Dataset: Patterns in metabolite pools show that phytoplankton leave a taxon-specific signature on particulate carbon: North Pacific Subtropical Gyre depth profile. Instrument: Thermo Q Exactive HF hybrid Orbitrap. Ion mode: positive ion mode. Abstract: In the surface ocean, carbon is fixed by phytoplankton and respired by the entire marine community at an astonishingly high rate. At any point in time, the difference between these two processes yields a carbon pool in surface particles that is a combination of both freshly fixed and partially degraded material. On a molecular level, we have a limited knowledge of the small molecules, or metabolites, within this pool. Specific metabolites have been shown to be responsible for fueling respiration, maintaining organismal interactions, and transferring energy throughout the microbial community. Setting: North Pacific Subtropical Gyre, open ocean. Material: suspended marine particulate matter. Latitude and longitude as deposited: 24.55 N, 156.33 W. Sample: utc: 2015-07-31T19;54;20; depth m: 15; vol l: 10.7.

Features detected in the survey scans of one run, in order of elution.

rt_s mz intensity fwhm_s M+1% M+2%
595 91.030 5.6e4 3 - -
595 333.206 4.8e5 3 21 -
595 378.264 1.1e5 3 21 -
595 355.188 9.2e4 3 22 -
595 339.215 6.5e4 3 26 -
595 319.227 4.3e4 3 - -
595 127.039 2.4e5 2 - -
596 313.238 7.3e4 3 - -
596 132.531 6.1e5 2 - -
596 158.962 5.9e5 2 - -
596 156.991 4.9e5 2 - -
596 95.044 3.0e5 2 - -
596 111.522 2.8e5 2 - -
596 110.521 2.8e5 2 - -
596 110.519 2.1e5 2 - -
596 113.017 1.8e5 2 - -
596 186.956 1.6e5 2 - -
596 132.035 1.6e5 2 - -
596 181.988 1.3e5 2 - -
596 90.507 1.2e5 2 - -
596 111.519 1.1e5 2 - -
596 180.990 9.1e4 2 - -
596 292.163 8.2e4 2 - -
596 141.959 7.2e4 2 - -
596 133.530 6.3e4 3 - -
596 112.519 4.9e4 3 - -
596 91.505 4.3e4 3 - -
597 277.180 5.8e5 3 18 -
597 295.191 5.5e5 3 18 -
597 372.275 3.2e5 3 21 -
597 349.199 1.6e5 3 21 -
597 327.217 7.9e4 3 22 -
597 370.259 5.7e4 3 - -
597 333.225 4.4e4 3 - -
597 94.546 2.4e5 3 - -
597 195.020 9.3e4 92 - -
597 194.022 5.5e4 145 - -
597 147.031 5.2e4 300 - -
598 139.988 5.9e5 1 - -
598 213.983 5.7e5 283 - -
598 208.040 5.6e5 92 7 -
598 153.993 4.5e5 146 - -
598 144.982 4.2e5 1 - -
598 123.049 4.2e5 232 - -
598 152.995 3.4e5 316 4 -
598 132.531 3.2e5 1 - -
598 95.044 3.0e5 1 - -
598 124.041 2.9e5 1 4 -
598 158.986 2.7e5 1 - -
598 180.073 2.7e5 1 - -
598 181.015 2.6e5 1 - -
598 128.951 2.5e5 1 - -
598 104.031 2.4e5 3 - -
598 137.988 2.1e5 1 - -
598 165.068 2.1e5 1 - -
598 227.983 2.1e5 1 - -
598 141.984 2.0e5 1 - -
598 192.062 1.9e5 1 - -
598 141.051 1.7e5 1 - -
598 146.980 1.7e5 1 - -
598 215.980 1.6e5 317 - -
598 184.986 1.6e5 1 - -
598 182.033 1.6e5 1 - -
598 114.559 1.5e5 1 - -
598 111.522 1.4e5 1 - -
598 215.983 1.4e5 1 - -
598 152.036 1.3e5 1 - -
598 94.547 1.3e5 1 - -
598 126.006 1.3e5 1 - -
598 102.533 1.1e5 171 - -
598 153.011 1.1e5 2 - -
598 113.017 9.9e4 1 - -
598 155.991 9.9e4 325 - -
598 143.011 8.8e4 210 - -
598 132.035 8.5e4 1 - -
598 260.001 7.9e4 2 - -
598 197.993 7.6e4 1 - -
598 124.544 7.1e4 286 - -
598 98.014 7.0e4 12 - -
598 111.520 6.9e4 2 - -
598 212.986 6.6e4 10 - -
598 262.050 6.6e4 1 - -
598 207.018 6.1e4 1 - -
598 167.982 6.0e4 1 - -
598 184.030 5.7e4 1 - -
598 171.006 5.6e4 6 - -
598 226.012 5.6e4 2 - -
598 174.957 5.4e4 3 - -
598 103.032 4.9e4 14 - -
598 181.072 4.4e4 2 - -
598 315.196 4.8e5 6 21 -
598 111.541 1.2e5 4 - -
598 185.024 6.7e4 3 - -
598 91.030 6.4e4 5 - -
598 97.515 5.0e4 11 - -
598 359.222 1.3e5 4 - -
598 274.036 6.4e4 4 - -
599 289.180 1.3e5 7 22 -
599 299.201 7.0e4 3 - -
599 100.113 2.2e5 630 - -
599 215.090 1.2e5 22 - -
599 107.071 9.1e4 20 - -
599 186.185 7.5e4 19 - -
599 271.169 4.6e4 9 - -
600 163.133 6.1e5 20 9 -
600 185.115 2.8e5 15 10 -
600 196.048 2.3e5 15 21 -
600 199.181 2.2e5 12 12 -
600 208.575 2.1e5 16 21 -
600 95.050 1.7e5 17 7 -
600 198.185 1.7e5 14 14 15
600 278.027 1.4e5 9 - -
600 188.564 1.3e5 11 - -
600 319.054 9.3e4 12 - -
600 228.232 9.1e4 11 16 -
600 217.089 8.6e4 21 - -
600 294.000 6.2e4 9 - -
600 274.090 5.1e4 6 - -
600 309.131 4.3e4 10 - -
600 187.127 1.7e5 11 11 -
600 216.096 7.3e4 8 - -
600 167.549 5.0e4 15 - -
600 194.118 4.5e5 643 - -
601 273.185 1.8e5 3 19 -
601 291.196 3.8e5 3 17 -
601 313.178 9.9e4 3 - -
601 297.204 6.5e4 3 - -
601 336.254 5.2e4 3 23 -
601 431.243 4.9e4 3 25 -
601 614.412 4.8e4 4 37 -
602 433.259 4.6e5 3 26 3
602 401.233 1.2e5 4 23 -
602 178.991 5.8e4 499 - -
603 91.030 5.5e4 3 - -
603 267.196 5.4e4 4 - -
605 333.206 3.2e5 3 22 -
605 216.096 6.6e4 5 - -
605 301.216 2.3e5 3 21 -
605 156.991 1.1e5 2 - -
605 325.216 6.9e4 5 22 -
605 361.238 5.4e4 3 - -
605 448.351 4.7e4 11 - -
605 543.424 4.7e5 2 34 5
605 364.157 3.3e5 2 19 7
605 316.246 2.7e5 2 17 -
605 348.185 2.2e5 3 18 -
605 203.096 1.8e5 2 24 -
605 187.121 1.2e5 2 18 -
605 141.127 1.1e5 3 - -
605 274.218 1.0e5 3 - -
605 559.397 9.4e4 2 47 -
605 281.137 8.4e4 2 30 -
605 389.211 8.2e4 2 25 -
605 196.133 8.0e4 2 - -
605 206.617 7.4e4 2 - -
605 383.220 6.9e4 3 34 -
605 400.134 6.4e4 3 - -
605 378.264 6.3e4 3 - -
605 123.117 6.1e4 3 - -
605 95.086 5.9e4 4 - -
605 575.363 5.8e4 2 33 -
605 109.102 5.7e4 4 - -
605 367.246 5.3e4 3 - -
605 139.112 5.3e4 3 - -
605 288.185 5.2e4 2 - -
605 292.227 4.8e4 2 - -
605 186.104 4.5e4 3 - -
605 332.207 4.5e4 3 - -
606 205.195 1.4e5 3 16 -
606 233.190 1.2e5 3 17 -
606 113.060 8.8e4 11 - -
606 312.253 7.2e4 3 - -
606 308.698 5.5e4 2 - -
606 314.269 4.8e5 3 19 -
607 255.232 4.4e4 5 - -
608 349.274 2.5e5 3 24 -
609 273.185 8.7e4 7 19 -
609 188.564 7.1e4 23 - -
609 91.030 6.0e4 5 - -
609 259.166 5.9e4 3 - -
609 216.095 5.2e4 7 - -
609 398.227 6.2e4 3 - -
609 382.253 4.5e4 3 - -
610 111.021 3.4e5 17 - -
610 156.991 1.2e5 6 - -
610 91.030 5.7e4 1 - -
611 291.196 2.5e5 4 21 -
611 330.264 9.3e4 3 15 -
611 295.227 5.8e4 3 - -
611 358.295 5.7e4 3 21 -
611 313.178 4.7e4 6 - -
611 313.238 8.6e4 3 21 -
611 214.253 7.6e4 4 18 -
611 165.983 7.2e4 418 - -
611 293.211 6.5e4 4 24 -
611 368.280 6.4e4 3 23 -
611 355.227 5.2e4 3 - -
611 404.211 4.9e4 3 - -
611 223.122 2.7e5 3 25 -
611 261.221 1.9e5 3 20 -
611 279.232 1.1e5 3 19 -
611 330.245 6.4e4 3 - -
612 363.193 7.2e4 3 27 -
612 91.030 5.8e4 2 - -
612 365.233 8.5e4 3 23 -
612 387.214 6.3e4 3 25 -
612 371.241 6.2e4 3 18 -
613 317.211 5.6e4 6 - -
614 277.180 3.3e5 3 17 -
614 335.222 1.5e5 3 21 -
614 349.274 1.3e5 3 27 -
614 221.117 9.5e4 3 13 -
614 147.044 5.3e4 3 - -
614 123.046 4.7e4 17 - -
614 380.280 4.3e4 3 33 -
615 433.259 5.0e5 3 29 4
615 415.248 5.8e4 3 - -
615 301.216 5.4e5 3 21 -
616 399.251 2.8e5 3 18 -
616 223.206 5.7e4 3 - -
617 111.021 2.6e5 2 - -
617 199.988 3.7e5 2 5 -
617 156.991 1.2e5 7 - -
617 95.050 1.1e5 3 - -
617 111.021 2.9e5 4 - -
618 327.251 1.8e5 3 19 -
618 305.269 1.7e5 3 17 -
618 297.058 8.6e4 3 - -
618 116.053 7.5e4 4 - -
618 311.277 7.5e4 3 20 -
618 322.295 1.2e5 3 21 -
618 283.224 8.5e4 3 13 -
618 267.251 5.5e4 3 22 -
619 261.243 1.3e5 3 16 -
619 365.136 5.1e4 3 22 -
620 349.162 1.0e5 3 24 -
620 163.075 9.5e4 4 - -
620 91.030 6.3e4 6 - -
620 123.046 4.5e4 4 - -
621 299.201 1.0e5 3 21 -
621 312.253 4.2e4 3 - -
621 342.243 7.9e4 3 26 -
621 306.248 7.7e4 5 21 -
622 156.991 1.0e5 3 - -
622 293.175 5.9e4 4 19 -
622 294.215 4.6e4 5 - -
622 211.112 4.4e4 3 29 -
622 283.206 4.3e4 3 - -
623 672.453 4.5e4 4 35 -
623 293.211 2.6e5 5 - -
623 275.201 1.2e5 5 19 -
624 415.248 6.6e4 3 31 -
624 91.030 6.2e4 2 - -
625 271.227 3.2e5 4 18 -
626 219.175 3.0e5 4 15 -
626 364.249 2.5e5 5 20 -
626 315.196 7.2e4 2 21 -
627 249.185 3.1e5 3 16 -
627 91.030 6.1e4 7 - -
628 141.047 1.5e5 3 - -
628 95.050 9.9e4 35 - -
628 156.991 9.5e4 5 - -
628 127.050 8.1e4 3 - -
628 199.988 2.6e5 3 - -
628 123.046 4.5e4 8 - -
629 143.061 5.8e4 207 - -
630 156.991 1.0e5 5 - -
631 123.046 4.3e4 4 - -
631 362.269 1.4e5 3 24 -
631 323.220 1.3e5 3 24 -
631 341.230 4.3e4 7 - -
632 299.201 3.5e5 3 20 -
632 339.193 2.0e5 3 20 -
632 281.190 7.7e4 3 21 -
632 245.154 5.2e4 3 19 -
632 233.154 4.7e4 3 - -
632 327.078 2.6e5 3 20 -
633 127.039 3.2e5 2 - -
633 141.047 1.7e5 2 - -
633 269.211 1.5e5 2 15 -
633 111.044 5.6e4 2 - -
633 126.055 4.2e4 2 - -
635 199.988 2.9e5 7 - -
635 111.044 8.3e4 2 - -
635 115.039 7.1e4 2 - -
635 91.030 5.3e4 2 - -
637 111.021 2.7e5 18 - -
638 123.046 4.7e4 9 - -
638 365.269 4.3e4 5 - -
639 317.211 3.6e5 3 20 -
639 299.201 8.6e4 3 20 -
639 339.193 4.9e4 3 23 -
639 349.163 5.9e5 7 22 -
639 163.075 4.6e5 7 9 -
639 365.136 3.1e5 6 22 -
639 343.154 1.8e5 7 24 -
639 388.212 1.1e5 6 - -
639 360.181 7.0e4 6 27 -
639 348.162 4.7e4 8 - -
640 279.159 2.5e5 6 - -
640 141.047 1.4e5 2 - -
640 105.034 6.1e4 7 - -
640 111.021 2.4e5 2 - -
640 91.030 6.2e4 6 - -
642 730.496 4.2e4 5 40 -
643 295.227 6.6e4 5 - -
643 149.024 5.7e5 7 - -
643 190.050 1.1e5 3 - -
643 277.180 6.1e4 2 - -
643 280.163 4.4e4 6 - -
643 199.988 2.5e5 3 - -
643 123.046 4.7e4 2 - -
644 364.249 6.2e4 6 26 -
644 156.991 1.0e5 12 - -
644 341.267 6.6e4 3 22 -
644 319.285 6.0e4 3 20 -
644 336.311 4.8e4 3 24 -
645 475.298 5.4e4 3 25 -
646 275.258 4.8e4 3 - -
647 156.991 9.9e4 12 - -
647 199.988 2.7e5 8 4 -
648 315.196 7.9e4 3 24 -
650 238.199 4.3e4 3 - -
650 91.030 6.4e4 4 - -
652 111.021 2.5e5 23 - -
653 123.046 4.5e4 4 - -
653 141.047 1.4e5 2 7 -
654 199.988 2.3e5 20 - -
655 91.030 6.2e4 4 - -
656 91.055 3.1e5 3 6 -
656 319.152 1.5e5 3 20 -
656 190.050 1.3e5 3 10 -
656 95.050 8.3e4 21 - -
656 482.406 7.6e4 4 27 -
656 219.175 5.8e4 5 20 -
656 358.202 1.8e5 3 24 -
656 335.126 1.8e5 3 17 -
656 205.086 1.2e5 3 13 -
657 438.380 1.5e5 4 26 -
657 443.335 9.6e4 3 26 -
658 377.327 9.2e4 4 24 -
659 394.353 1.9e5 4 22 -
659 399.309 1.0e5 4 22 -
659 355.282 1.3e5 4 18 -
659 339.309 7.3e4 4 19 -
659 343.227 4.4e4 3 22 -
659 788.538 4.2e4 4 42 -
660 350.327 9.2e4 4 23 -
660 151.097 6.3e4 4 - -
660 111.044 2.6e5 2 - -
660 143.034 8.5e4 2 - -
660 145.050 4.6e4 2 - -
661 519.220 1.2e5 5 28 14
662 91.030 7.0e4 8 - -
665 111.021 2.5e5 5 - -
666 111.021 2.3e5 7 - -
669 223.989 2.0e5 665 - -
671 349.274 4.0e5 6 26 3
671 156.991 9.4e4 28 - -
671 91.030 6.4e4 5 - -
673 299.258 6.4e4 7 - -
674 111.021 2.2e5 2 - -
674 94.546 4.5e4 20 - -
677 496.421 8.6e4 4 23 -
679 452.395 1.6e5 4 27 -
679 457.351 1.1e5 4 21 -
679 349.274 1.1e5 2 22 -
679 435.369 4.8e4 4 33 -
680 91.030 6.7e4 11 - -
681 413.324 8.9e4 4 29 -
681 391.342 8.3e4 4 25 -
681 408.369 1.9e5 4 22 -
682 127.039 1.3e5 2 - -
682 95.050 9.6e4 9 - -
682 369.298 6.4e4 4 19 -
682 269.211 5.1e4 2 - -
682 353.324 4.7e4 4 24 -
682 216.096 4.6e4 27 - -
682 364.342 4.5e4 4 20 -
684 94.546 4.6e4 16 - -
687 156.991 8.9e4 2 - -
688 141.047 2.8e5 2 8 -
688 99.045 2.2e5 2 - -
688 113.060 1.6e5 2 - -
688 110.060 1.3e5 2 - -
688 96.045 1.0e5 2 - -
688 143.034 9.3e4 3 - -
688 95.050 8.7e4 15 - -
688 130.087 8.2e4 2 - -
688 113.024 7.9e4 2 - -
688 123.056 7.0e4 2 - -
688 145.050 6.0e4 2 - -
688 124.040 5.3e4 2 - -
688 98.061 5.1e4 2 - -
688 125.060 4.5e4 2 - -
688 112.076 4.3e4 2 - -
692 111.021 2.3e5 30 - -
692 94.546 5.0e4 4 - -
693 91.030 7.3e4 10 - -
698 156.991 8.7e4 37 - -
